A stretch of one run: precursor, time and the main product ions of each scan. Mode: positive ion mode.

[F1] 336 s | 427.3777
mass/charge RelativeIntensity
71.0868 0.05
121.1025 0.10
139.1095 0.20
149.0961 0.05
165.0918 0.11
185.1153 1.00
203.1237 0.10
203.1511 0.04
205.1294 0.09
297.2399 0.08
297.2525 0.03
315.2556 0.34
343.1872 0.11

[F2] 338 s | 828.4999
mass/charge RelativeIntensity
184.0725 0.21
810.5967 1.00
828.4891 0.14

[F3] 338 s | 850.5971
mass/charge RelativeIntensity
184.0723 0.07
667.5191 0.06
790.5101 0.01
791.5143 0.12
832.5835 0.37
850.5924 1.00

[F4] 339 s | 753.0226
mass/charge RelativeIntensity
146.9834 0.21
184.0701 0.03
547.4667 0.05
547.4913 0.07
547.5093 0.05
548.4589 0.07
548.4880 0.14
569.4536 0.70
570.4661 0.68
693.4468 0.81
694.4583 1.00
725.5650 0.04
730.5428 0.04
753.0336 0.13

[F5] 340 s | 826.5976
mass/charge RelativeIntensity
184.0725 0.14
643.4692 0.07
767.4662 0.08
808.5842 0.64
826.5887 1.00

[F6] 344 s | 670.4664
mass/charge RelativeIntensity
105.0689 0.12
105.0823 0.05
413.3249 0.07
531.3768 0.04
533.3666 0.04
533.3922 0.09
547.3560 0.05
547.3899 0.05
653.4456 1.00
653.4972 0.05
670.4669 0.50

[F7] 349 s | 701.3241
mass/charge RelativeIntensity
184.0730 1.00
683.5392 0.11
683.5669 0.11

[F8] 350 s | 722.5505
mass/charge RelativeIntensity
184.0739 0.03
280.2665 0.01
362.2620 0.01
418.2059 0.01
462.8028 0.01
462.8317 0.01
502.5022 0.10
503.4820 0.01
520.4813 0.01
520.5120 0.08
521.5263 0.01
638.4260 0.02
652.4085 0.01
652.4569 0.01
656.4109 0.01
682.4188 0.01
682.4497 0.02
693.0068 0.06
693.0511 0.01
693.5275 0.01
697.5103 0.01
720.2366 0.01
722.5467 1.00

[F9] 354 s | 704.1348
mass/charge RelativeIntensity
124.9997 0.03
184.0735 1.00
185.0763 0.19
686.5687 0.05
702.3319 0.03

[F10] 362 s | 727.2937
mass/charge RelativeIntensity
184.0746 0.13
299.2638 0.04
522.5160 0.03
544.4969 0.46
586.4902 0.52
668.4977 1.00

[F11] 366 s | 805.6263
mass/charge RelativeIntensity
146.9841 0.05
184.0731 1.00
600.4977 0.10
621.4855 0.14
622.4926 0.75
645.4880 0.04
745.4771 0.12
746.4841 0.86
769.4780 0.06
782.5670 0.10
803.0380 0.04
803.9941 0.05

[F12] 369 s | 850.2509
mass/charge RelativeIntensity
207.0323 0.01
221.0841 0.02
223.0636 0.03
266.9988 0.05
281.0504 0.09
297.0807 0.03
341.0177 0.11
355.0691 0.38
371.1011 0.26
415.0400 0.01
429.0890 0.14
445.1196 0.15
503.1047 0.06
519.1379 0.03
577.1292 0.03
815.2116 0.14
850.2521 1.00

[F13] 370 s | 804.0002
mass/charge RelativeIntensity
146.9816 0.04
184.0731 0.14
599.5037 0.09
621.4886 0.90
745.4795 1.00
782.5585 0.04
784.5771 0.04
801.9861 0.05

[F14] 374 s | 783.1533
mass/charge RelativeIntensity
124.9999 0.06
184.0734 1.00
185.0761 0.27
781.0753 0.11

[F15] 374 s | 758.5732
mass/charge RelativeIntensity
86.0972 0.02
124.9992 0.05
166.0620 0.01
184.0721 0.34
184.8575 0.04
184.9657 0.02
185.0635 0.04
185.1673 0.03
478.3269 0.01
496.3388 0.04
502.3287 0.02
575.5040 0.02
756.1530 0.10
758.5662 1.00

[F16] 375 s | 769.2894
mass/charge RelativeIntensity
579.5337 0.12
580.5386 1.00
752.5487 0.08
758.5717 0.07

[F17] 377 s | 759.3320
mass/charge RelativeIntensity
86.0982 0.04
125.0000 0.10
184.0735 1.00
184.9627 0.06
185.0754 0.38
496.3394 0.03
497.3443 0.04
757.1544 0.19

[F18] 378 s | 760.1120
mass/charge RelativeIntensity
124.9996 0.05
184.0734 1.00
185.0764 0.33
186.0780 0.11
758.1530 0.06

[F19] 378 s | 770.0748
mass/charge RelativeIntensity
184.0734 0.49
502.3217 0.05
503.3378 0.05
575.4962 0.03
576.5109 0.06
579.5380 0.07
580.5400 0.39
581.5350 0.22
581.5630 0.06
597.4841 0.17
598.4854 0.10
721.4551 0.05
721.4901 0.09
722.4828 0.14
752.5406 0.07
753.5519 0.03
758.5731 1.00
759.5776 0.97
760.5583 0.04
760.5921 0.06

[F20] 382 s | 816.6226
mass/charge RelativeIntensity
184.0712 0.17
758.5706 1.00

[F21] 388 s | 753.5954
mass/charge RelativeIntensity
570.5218 0.14
580.5382 0.19
580.5743 0.01
694.5114 0.24
694.5731 0.01
746.5891 0.01
751.1810 0.01
753.5865 1.00

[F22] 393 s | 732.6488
mass/charge RelativeIntensity
124.9997 0.04
184.0737 1.00
185.0765 0.24
714.6005 0.07
730.2778 0.04

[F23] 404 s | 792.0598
mass/charge RelativeIntensity
184.0730 1.00
651.5380 0.96
732.4818 0.04
760.5843 0.03
774.5771 0.03
775.5609 0.04
790.1113 0.04
792.0598 0.22

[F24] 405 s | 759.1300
mass/charge RelativeIntensity
184.0732 1.00
185.0763 0.14
757.1508 0.04

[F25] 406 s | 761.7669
mass/charge RelativeIntensity
86.0975 0.03
124.9995 0.09
184.0727 1.00
185.0751 0.39
759.1631 0.15

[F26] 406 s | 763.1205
mass/charge RelativeIntensity
124.9998 0.04
184.0735 1.00
185.0759 0.41
186.0769 0.18

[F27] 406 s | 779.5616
mass/charge RelativeIntensity
184.0686 0.01
184.0770 0.01
445.2687 0.01
478.3305 0.08
491.2930 0.01
504.3477 0.15
505.3549 0.01
577.5163 0.05
577.5374 0.01
596.5303 0.06
607.5577 0.03
610.5145 0.01
637.5547 0.01
638.5557 0.01
638.6100 0.01
640.2769 0.01
651.4402 0.05
651.4581 0.01
651.4839 0.01
651.9510 0.01
666.2900 0.02
720.5252 0.10
720.5607 0.01
739.4421 0.01
743.5238 0.01
744.6307 0.01
777.0811 0.01
779.5646 1.00

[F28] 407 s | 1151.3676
mass/charge RelativeIntensity
184.0733 0.12
723.4670 0.09
723.5215 0.08
758.6754 0.04
760.5439 0.09
760.5875 0.99
761.5734 0.13
761.5920 0.05
782.5661 1.00
782.6021 0.11
783.5754 0.26
783.6083 0.05
1151.3687 0.76

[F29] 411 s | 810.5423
mass/charge RelativeIntensity
86.0981 0.04
125.0003 0.11
184.0736 1.00
184.8580 0.05
184.9632 0.06
185.0693 0.04
185.1693 0.05
524.3718 0.08
526.3297 0.03
808.0172 0.23

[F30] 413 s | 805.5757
mass/charge RelativeIntensity
184.0719 0.06
185.0746 0.01
186.0816 0.01
443.2513 0.01
447.2806 0.01
502.2590 0.01
502.3269 0.11
504.3396 0.01
506.3628 0.09
603.5252 0.05
603.5525 0.01
622.5405 0.01
651.5430 0.02
663.4358 0.04
663.4821 0.02
663.9446 0.03
664.5665 0.01
665.4550 0.02
718.5808 0.01
746.5663 0.01
761.4643 0.02
765.4836 0.03
803.0087 0.01
803.0308 0.01
803.3488 0.01
805.5748 1.00

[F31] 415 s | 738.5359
mass/charge RelativeIntensity
203.1753 0.01
269.2282 0.01
280.3046 0.03
361.2771 0.33
378.2799 0.18
484.2842 0.01
597.5233 0.11
720.5310 0.02
738.5450 1.00

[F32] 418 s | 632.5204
mass/charge RelativeIntensity
163.1458 0.03
243.2111 0.04
261.2238 0.08
311.2572 0.08
335.2594 0.30
337.2746 0.61
339.2888 0.03
361.2829 0.03
597.4889 0.82
615.5026 0.70
632.5252 1.00

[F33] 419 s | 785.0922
mass/charge RelativeIntensity
184.0737 1.00
185.0777 0.09
603.5409 0.08
760.5906 0.12
761.5988 0.10
782.5662 0.06
782.5926 0.03
783.5585 0.10
785.0917 0.04

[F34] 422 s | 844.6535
mass/charge RelativeIntensity
184.0733 0.10
786.6014 1.00
844.6409 0.41

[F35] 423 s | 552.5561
mass/charge RelativeIntensity
252.2679 0.07
264.2684 0.78
282.2782 0.11
504.5108 0.03
516.5127 0.12
534.5253 1.00

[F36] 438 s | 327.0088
mass/charge RelativeIntensity
80.9749 0.07
98.9847 1.00
152.0620 0.05
153.0633 0.07
168.0672 0.05
174.9933 0.60
215.0284 0.07
233.0399 0.04
250.9991 0.37
251.0238 0.07
327.0121 0.56

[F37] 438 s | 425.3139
mass/charge RelativeIntensity
118.9206 0.06
162.9476 0.27
184.0773 0.04
262.2490 0.14
262.2877 0.03
264.2664 0.13
324.1699 0.03
341.1890 0.01
416.3015 0.03
416.3179 0.09
425.3153 1.00

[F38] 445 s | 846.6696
mass/charge RelativeIntensity
184.0737 0.23
788.6174 1.00

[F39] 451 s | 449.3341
mass/charge RelativeIntensity
59.0627 0.24
162.9432 0.09
250.2487 0.13
389.7754 0.04
403.4117 0.04
410.3133 0.21
419.3155 1.00
419.8146 0.04
419.8538 0.04

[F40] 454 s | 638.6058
mass/charge RelativeIntensity
265.2487 0.01
283.2628 0.13
311.2936 0.12
337.2722 0.01
338.2794 0.04
339.2657 0.01
339.2924 0.02
340.2939 0.05
341.2974 0.02
341.3127 0.01
369.3538 0.01
603.5277 0.17
621.5019 0.01
621.5328 0.02
621.5599 0.02
638.6055 1.00

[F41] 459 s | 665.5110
mass/charge RelativeIntensity
327.2308 0.01
328.0781 0.01
383.1437 0.01
384.1396 0.01
439.1996 0.01
440.1994 0.02
441.2074 0.03
495.2639 0.01
496.2743 0.08
497.2740 0.13
551.3301 0.01
552.3336 0.05
553.3349 0.16
608.3898 0.04
609.3966 0.20
663.3591 0.01
665.5016 1.00

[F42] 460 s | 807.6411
mass/charge RelativeIntensity
184.0753 0.05
185.0770 0.01
624.5042 0.04
624.5707 0.11
624.6157 0.02
663.4653 0.01
748.5060 0.05
748.5532 0.11
748.5885 0.05
749.6097 0.01
749.6614 0.01
805.6719 0.02
807.6315 1.00

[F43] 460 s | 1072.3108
mass/charge RelativeIntensity
221.0823 0.01
223.0618 0.01
266.9975 0.02
281.0502 0.04
297.0807 0.01
341.0162 0.04
355.0695 0.15
371.0995 0.14
415.0370 0.01
429.0873 0.11
445.1189 0.11
503.1065 0.05
519.1337 0.02
577.1182 0.01
667.1860 0.01
741.1810 0.01
1021.2264 0.01
1021.2552 0.01
1037.2224 0.01
1037.2733 0.10
1072.3077 1.00

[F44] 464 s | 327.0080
mass/charge RelativeIntensity
80.9739 0.04
98.9847 1.00
152.0598 0.12
153.0762 0.06
168.0562 0.04
174.9914 0.61
215.0249 0.24
228.0917 0.08
233.0358 0.06
251.0035 0.40
327.0063 1.00

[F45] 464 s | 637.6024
mass/charge RelativeIntensity
337.2744 0.07
338.2770 0.09
339.2901 0.08
340.2922 0.09
602.5242 1.00
620.5326 0.12

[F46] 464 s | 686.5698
mass/charge RelativeIntensity
313.2451 0.04
313.2610 0.16
339.2861 0.54
339.3120 0.14
365.3026 0.19
387.2818 0.51
651.5214 0.31
651.5505 0.75
669.5472 0.98
669.5953 0.17
686.5674 1.00

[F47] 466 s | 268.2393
mass/charge RelativeIntensity
59.0528 0.16
73.0307 0.04
84.0832 0.26
85.0378 0.11
85.0924 0.05
124.0826 0.11
125.0309 0.06
125.1051 0.11
127.0861 0.21
139.0819 0.12
141.0572 0.09
143.1586 0.57
149.0255 0.33
152.1091 0.20
166.1035 0.03
167.1000 0.10
167.1549 0.18
177.0656 0.20
184.1146 0.07
195.0942 0.07
209.1686 0.47
226.1060 0.17
251.1837 1.00

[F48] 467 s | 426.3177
mass/charge RelativeIntensity
79.0552 0.01
86.0986 0.01
101.0615 0.03
109.1022 0.01
118.9196 0.02
162.9456 0.14
184.0768 0.01
222.0188 0.04
264.2642 0.13
285.6844 0.01
384.2160 0.01
409.2554 0.03
409.2805 0.02
409.2965 0.03
409.3818 0.03
417.3153 0.14
426.3204 1.00

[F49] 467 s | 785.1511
mass/charge RelativeIntensity
184.0737 1.00
185.0791 0.05
264.2659 0.08
265.2678 0.06
604.6068 0.07
604.6456 0.04
605.5960 0.24
726.5042 0.09
766.6732 0.11
766.6874 0.05
767.6514 0.26
767.6927 0.05

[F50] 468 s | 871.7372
mass/charge RelativeIntensity
184.0744 0.16
811.0787 0.03
811.6630 0.04
812.5624 0.10
813.6880 1.00
871.7435 0.11

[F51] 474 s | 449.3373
mass/charge RelativeIntensity
59.0630 0.59
102.1268 0.04
262.2523 0.06
419.3036 0.32
419.3379 0.05
449.3374 1.00

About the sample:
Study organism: Homo sapiens
Study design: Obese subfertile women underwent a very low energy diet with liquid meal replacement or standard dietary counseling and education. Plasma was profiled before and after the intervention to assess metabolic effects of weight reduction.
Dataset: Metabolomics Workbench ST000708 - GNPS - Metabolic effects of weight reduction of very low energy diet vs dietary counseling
